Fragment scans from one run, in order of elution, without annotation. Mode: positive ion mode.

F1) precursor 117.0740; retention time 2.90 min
above 50% of base peak: 71.0686
10-50%: 117.0740; 70.0652

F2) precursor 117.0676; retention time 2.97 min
above 50% of base peak: 71.0686
10-50%: 70.0653

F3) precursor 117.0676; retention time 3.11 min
above 50% of base peak: 71.0686
10-50%: 70.0653

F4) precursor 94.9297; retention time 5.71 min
above 50% of base peak: 94.9297
below 10%: 68.0496; 63.9060; 59.9513

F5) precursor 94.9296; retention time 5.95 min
above 50% of base peak: 94.9297
below 10%: 68.0496; 54.0524

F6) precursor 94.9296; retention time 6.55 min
above 50% of base peak: 94.9297
below 10%: 89.0961; 91.9487; 53.9242

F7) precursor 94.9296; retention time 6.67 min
above 50% of base peak: 94.9297
below 10%: 68.0496; 68.9247

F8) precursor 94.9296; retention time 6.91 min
above 50% of base peak: 94.9297
below 10%: 68.0496; 56.9644

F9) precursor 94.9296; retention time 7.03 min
above 50% of base peak: 94.9297
below 10%: 68.0496; 58.9295; 55.0736; 51.0394

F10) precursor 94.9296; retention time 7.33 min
above 50% of base peak: 94.9297
below 10%: 78.0340; 68.9344; 63.0634; 80.8775; 70.0485; 63.0029; 58.0276

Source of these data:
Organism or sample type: Komagataella phaffii
Mass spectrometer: Q Exactive HF
Sample: method: ZIC-pHILIC positive DDA low mass range, NCE 10
Data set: Komagataella phaffii metabolites Zic-pHILIC
MassIVE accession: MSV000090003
